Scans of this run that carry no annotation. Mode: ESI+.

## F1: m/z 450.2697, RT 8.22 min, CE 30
69.8457 94
92.2869 93
94.3608 97
102.5223 100
113.2342 83
150.2671 96
162.3918 80
209.6115 90
286.8291 98
347.2453 97

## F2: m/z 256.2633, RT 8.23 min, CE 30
64.3454 17
151.3206 17
233.3582 16
239.4280 17
256.2628 100

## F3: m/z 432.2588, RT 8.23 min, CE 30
61.2309 68
88.1117 100
101.6756 60
126.3091 73
145.4705 66
152.6708 63
177.5454 68
277.2094 68
281.0495 71

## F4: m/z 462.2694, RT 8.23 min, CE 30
53.8232 75
59.7859 81
99.0445 87
126.3055 77
143.0634 78
406.9664 100

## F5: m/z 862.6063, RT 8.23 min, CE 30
123.7069 2
167.7081 2
184.0731 100
298.5458 2
442.2447 2
804.5558 4

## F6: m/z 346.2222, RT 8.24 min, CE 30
81.1397 100

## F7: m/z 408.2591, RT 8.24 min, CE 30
65.0834 89
173.8964 68
212.9894 68
239.1409 65
325.7144 100

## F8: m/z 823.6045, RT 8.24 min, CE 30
86.0965 4
102.0912 4
123.1169 13
184.0731 46
202.1078 12
283.2633 9
284.1859 16
340.3205 100
341.3239 5
366.3365 7
402.2146 8
623.5000 25
624.5064 5
823.6081 46

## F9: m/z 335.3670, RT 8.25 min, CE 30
52.8963 39
57.0698 84
69.0699 44
71.0856 45
83.0858 70
97.1010 100
123.0798 57
244.7879 44
316.9945 50

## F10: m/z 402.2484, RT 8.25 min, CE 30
75.7320 100
98.6626 70
100.4147 69
344.1579 77

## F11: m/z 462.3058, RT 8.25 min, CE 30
53.4647 84
90.4092 88
121.1221 97
234.7462 100

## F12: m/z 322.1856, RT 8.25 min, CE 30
51.7808 90
69.4655 93
88.1859 93
128.3091 78
145.9797 88
227.3319 100
234.7590 95

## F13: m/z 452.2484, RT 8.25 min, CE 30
94.8698 77
185.9949 100
216.1094 93
371.0123 72

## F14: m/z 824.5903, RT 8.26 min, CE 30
102.0911 3
123.1168 8
166.1604 3
184.0731 100
202.1080 5
283.2650 6
284.1864 6
339.2851 3
340.3214 40
341.3228 25
402.2118 4
623.5018 7
624.5023 10
800.7448 3

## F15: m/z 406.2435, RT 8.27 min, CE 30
150.9040 90
169.9356 89
186.0495 100
237.9069 87

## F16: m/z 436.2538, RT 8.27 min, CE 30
149.0235 100
181.9487 32
409.8859 25

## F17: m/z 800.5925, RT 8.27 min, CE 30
86.0961 5
134.9494 4
176.8037 3
184.0731 100
185.0777 5
188.9179 3
276.1034 4
623.5033 4

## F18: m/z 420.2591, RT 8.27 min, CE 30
98.0971 100
130.1251 100
277.8662 91

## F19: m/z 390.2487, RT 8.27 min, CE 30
111.0801 9
149.0228 100
167.0336 15
178.7991 9
310.9368 8

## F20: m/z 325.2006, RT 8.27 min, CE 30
78.2058 78
78.9377 77
82.7957 100
87.9808 80
168.9431 90

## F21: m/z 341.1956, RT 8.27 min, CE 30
50.2855 100
238.7231 85

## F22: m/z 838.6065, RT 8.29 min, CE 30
124.9987 1
184.0731 100
185.0781 2
250.8201 1
258.0375 1
430.1679 1
469.8310 1
670.0301 1
738.0698 1
780.5584 5

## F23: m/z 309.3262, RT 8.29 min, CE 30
62.9714 10
142.1187 10
155.8783 11
240.7417 11
309.3260 100

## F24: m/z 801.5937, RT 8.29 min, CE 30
86.0963 25
95.0856 3
104.1066 3
146.9817 83
183.9821 3
184.0732 68
185.0770 8
185.0967 3
201.8031 3
465.2346 3
597.4897 26
619.3385 4
619.4695 100
743.4557 32

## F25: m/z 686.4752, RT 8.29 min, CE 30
329.1419 28
545.4571 100

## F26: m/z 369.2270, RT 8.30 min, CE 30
50.6157 80
54.6846 80
59.9526 78
60.4105 90
69.6259 81
80.5581 91
88.2807 100
127.7089 88
136.5132 75
175.5845 74

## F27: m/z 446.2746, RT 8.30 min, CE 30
70.3331 98
157.5916 86
163.1672 90
163.8292 86
372.5970 100

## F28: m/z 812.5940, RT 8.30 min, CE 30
95.0847 10
184.0730 100
192.0381 12
274.1992 9
642.1641 9
671.5065 11
684.7476 8

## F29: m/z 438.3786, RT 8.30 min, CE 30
82.5074 55
87.6012 58
89.0594 100
90.6447 59
239.1472 67

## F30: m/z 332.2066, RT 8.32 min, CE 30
58.1717 80
60.1331 85
82.1166 87
92.4453 100
92.6502 80
96.3262 81
216.3951 87

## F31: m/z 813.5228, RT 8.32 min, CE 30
86.0962 19
119.0854 5
146.9813 43
150.0707 5
184.0733 48
318.9482 5
609.4902 11
631.4691 100
755.4608 27
813.5234 10

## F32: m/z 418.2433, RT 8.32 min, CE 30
63.0242 83
88.1118 100

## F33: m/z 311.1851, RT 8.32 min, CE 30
53.7669 93
94.8157 90
131.2680 100
132.2007 81

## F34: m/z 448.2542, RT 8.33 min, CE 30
72.7260 39
87.2149 38
88.1119 100
96.1494 40
152.5104 39
161.2357 47
165.9879 40
306.8705 43

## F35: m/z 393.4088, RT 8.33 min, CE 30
74.6675 66
75.1369 75
77.0967 63
83.4480 76
132.0823 75
149.0243 100
389.4991 79

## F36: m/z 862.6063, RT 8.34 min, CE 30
184.0731 100
231.2745 4
334.9904 5
534.4167 5
566.8297 4
795.3193 4

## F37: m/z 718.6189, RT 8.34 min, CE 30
97.1012 100
113.0597 84
138.1295 65
161.9003 80
456.4234 73
599.7597 82
700.4542 70

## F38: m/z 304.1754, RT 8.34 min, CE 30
93.3805 100
98.2300 71
103.0379 74
150.7857 72
151.1965 72
151.2135 66
198.1486 78

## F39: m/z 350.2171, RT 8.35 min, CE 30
55.4101 92
65.6476 89
105.2333 94
128.5370 91
137.7571 100

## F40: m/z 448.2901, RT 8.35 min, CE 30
61.9598 63
88.1119 100
97.0648 60
121.8967 60
191.7998 66
210.9570 71

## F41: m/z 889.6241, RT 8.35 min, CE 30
184.0731 100
185.0768 12
195.1861 3
434.9886 3
477.1429 3
831.5714 6

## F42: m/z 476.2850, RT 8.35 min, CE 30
51.6131 82
59.3994 79
111.9292 83
111.9391 85
128.0093 86
149.6388 100

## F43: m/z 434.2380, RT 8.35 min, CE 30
51.4623 100
53.2746 83
67.3836 95
101.8640 96
105.2906 96
195.2565 94
368.1021 92

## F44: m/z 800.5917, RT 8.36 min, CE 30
184.0731 100
327.2874 5
530.8907 5

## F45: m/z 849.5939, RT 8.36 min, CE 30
117.0583 17
170.0581 27
184.0722 91
197.8104 17
249.7794 21
337.2721 21
503.5761 19
560.8571 18
621.4897 21
622.4843 100
627.7606 19

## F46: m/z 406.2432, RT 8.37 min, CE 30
79.2665 100
137.8162 100

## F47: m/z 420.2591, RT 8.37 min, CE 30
54.9987 93
70.2768 83
116.9565 99
319.9952 100

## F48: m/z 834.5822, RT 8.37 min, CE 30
90.9392 2
104.1071 2
108.1418 1
124.9999 2
184.0731 100
185.0766 33
186.0775 32
187.0811 6
188.0827 2
299.7701 1
366.6762 2
548.8772 1

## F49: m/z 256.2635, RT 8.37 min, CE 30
56.4781 19
190.7121 22
256.2624 100

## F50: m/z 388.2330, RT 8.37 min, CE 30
57.4300 47
74.8360 56
88.1117 100
91.5122 52
101.5801 51
129.0518 49
153.5278 52
219.2664 50

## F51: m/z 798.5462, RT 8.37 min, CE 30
155.1672 7
184.0728 100
459.8129 8

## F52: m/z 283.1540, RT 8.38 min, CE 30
118.2974 99
165.9001 83
177.7415 100

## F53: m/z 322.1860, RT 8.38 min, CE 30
57.8957 79
64.9103 100
72.2616 95
116.5512 86
227.2919 96

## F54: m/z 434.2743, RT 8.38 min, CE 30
69.1873 91
72.7831 100
129.6401 76
311.3673 93

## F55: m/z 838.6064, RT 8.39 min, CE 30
100.7841 2
102.1682 2
148.6992 2
184.0730 100
495.8251 2
780.5563 4

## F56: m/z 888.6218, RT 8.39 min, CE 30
101.0340 4
184.0730 100
185.0771 16
496.2101 5

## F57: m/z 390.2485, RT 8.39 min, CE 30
57.0700 16
149.0225 100
222.0566 14
344.0993 14

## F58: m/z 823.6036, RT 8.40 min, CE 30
86.0967 9
146.9819 6
184.0730 100
671.9966 6

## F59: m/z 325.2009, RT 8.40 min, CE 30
50.9239 93
75.0227 83
101.0220 86
101.9831 90
108.8597 83
123.0795 99
141.8452 85
154.0988 87
163.1123 88
165.1288 84
172.0120 82
205.9593 88
247.0598 90
303.1539 100

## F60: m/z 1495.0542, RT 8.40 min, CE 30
184.0730 100

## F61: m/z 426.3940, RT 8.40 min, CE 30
131.8419 83
180.9679 100
237.9123 84
300.7046 90

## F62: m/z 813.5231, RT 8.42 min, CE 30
86.0962 13
146.9817 28
184.0729 100
280.7999 9
281.1557 9
519.8816 10
558.4492 9
562.3795 11
630.5115 11
631.4675 30
755.4681 19

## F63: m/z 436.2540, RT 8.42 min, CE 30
67.3430 68
75.7005 70
85.1898 73
116.5871 69
149.0246 100
276.7467 85
322.2216 81

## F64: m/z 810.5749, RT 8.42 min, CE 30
120.8358 17
124.8434 17
184.0731 100
299.2585 25
393.1634 19
583.4738 52

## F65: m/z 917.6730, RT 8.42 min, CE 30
114.9569 98
438.3638 100
540.9079 88
608.4877 98

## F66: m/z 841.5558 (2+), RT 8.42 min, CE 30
184.0731 100
185.0767 5
397.4247 3
524.3135 7
526.3294 4
528.3414 13
659.4900 3
669.4810 23
670.4913 10
793.4778 8
830.5765 3
852.5498 10
853.5573 8
1079.2994 3

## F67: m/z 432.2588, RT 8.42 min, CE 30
189.0053 83
189.9916 76
340.8223 100
392.3863 80

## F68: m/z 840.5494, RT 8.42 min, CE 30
100.9207 8
146.9819 27
161.1077 7
184.0725 100
185.0743 11
284.0250 9
528.3407 11
657.4877 32
781.4880 12

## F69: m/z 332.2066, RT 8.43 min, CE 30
108.4100 99
131.0710 100
148.5203 94
239.0483 99
284.2900 98

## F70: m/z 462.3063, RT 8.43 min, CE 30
54.2898 90
54.8890 100
62.0365 89
83.2838 89

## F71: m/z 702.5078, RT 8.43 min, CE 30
89.0597 62
133.0859 49
184.0721 37
533.4547 100

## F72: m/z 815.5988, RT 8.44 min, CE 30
86.0964 8
146.9814 19
184.0730 100
185.0760 11
223.9190 2
323.8878 2
331.0350 2
521.6461 2
631.4760 3
632.4722 21
711.0309 2
756.4722 3

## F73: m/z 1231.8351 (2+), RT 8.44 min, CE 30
184.0732 100
267.7673 12
670.4912 18
793.4838 14
2004.5483 13

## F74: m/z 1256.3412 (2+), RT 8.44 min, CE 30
184.0732 100
202.2650 5
247.0264 6
524.3203 7
528.3427 15
669.4839 14
670.4910 13
793.4776 14
794.4858 6
830.5679 7
831.5776 9
852.5547 13
853.5598 8
854.5519 7

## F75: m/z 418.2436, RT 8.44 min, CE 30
99.4733 100
132.2754 93

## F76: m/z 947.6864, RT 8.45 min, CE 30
125.0007 3
184.0731 100
300.0138 6
301.0122 4
302.0085 3
321.0656 3
524.3175 5
528.3391 5
529.3505 3
830.5698 3

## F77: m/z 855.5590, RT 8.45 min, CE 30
146.9814 100
169.0087 20
184.0739 45
220.9980 25
267.1792 21
671.4934 74
672.5005 89
795.4921 21
796.4874 50

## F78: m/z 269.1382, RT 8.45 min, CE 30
62.1558 86
82.0975 92
96.5993 88
125.9464 100
215.1775 99

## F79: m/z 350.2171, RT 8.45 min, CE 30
68.9334 88
82.9871 100
87.7074 98
133.4316 74
208.1903 88

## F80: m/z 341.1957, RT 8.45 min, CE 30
59.3602 86
71.2181 89
82.7534 88
106.5589 92
145.3066 93
280.3599 100

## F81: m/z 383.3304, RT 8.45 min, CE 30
65.7947 22
80.4837 23
96.6708 22
202.2664 22
232.9671 25
249.5843 23
266.1067 22
279.5029 21
383.3337 100

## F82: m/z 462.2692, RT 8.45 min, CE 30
58.9305 92
112.8741 100
219.9384 86
271.2267 91
372.0750 93

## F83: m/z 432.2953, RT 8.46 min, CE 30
63.6621 81
88.1118 100
275.5753 86
287.2477 78
344.2970 77

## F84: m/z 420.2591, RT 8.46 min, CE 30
58.9718 91
76.0116 89
173.8411 91
297.9769 100

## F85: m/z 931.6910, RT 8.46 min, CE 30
127.6854 34
184.0733 100

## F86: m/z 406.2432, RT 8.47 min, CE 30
89.0183 86
110.0372 83
296.1139 85
403.3640 100

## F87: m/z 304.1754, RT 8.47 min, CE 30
53.1342 85
60.9747 83
62.7729 93
178.0612 99
188.5589 100

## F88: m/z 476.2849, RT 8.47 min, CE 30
90.5318 92
153.5763 100
169.1747 85
270.5029 82
439.4771 93

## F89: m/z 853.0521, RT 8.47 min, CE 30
93.0696 2
95.0850 2
121.1011 2
131.0851 2
146.9816 80
363.2892 4
487.2228 3
491.2533 3
647.5024 9
648.5038 5
669.4847 100
670.4880 52
793.4769 22
794.4799 14

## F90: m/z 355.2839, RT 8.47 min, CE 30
55.9252 89
78.8968 90
93.9707 100
145.0393 89
306.2007 92

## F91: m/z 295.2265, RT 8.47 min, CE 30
55.1862 76
70.3183 100
96.5806 90
201.1986 78
231.1388 75

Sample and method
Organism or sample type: Caenorhabditis elegans
MS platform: Thermo Orbitrap ID-X Tribrid
Method: positive mode lipidomics, C18
Material: whole worms (day 1 adults)
Time: day 1 adult
Genotype: wild type
Medium: NGM plates with OP50, 51 mM NaCl
This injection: sample source: C.Elegans tissue
Study: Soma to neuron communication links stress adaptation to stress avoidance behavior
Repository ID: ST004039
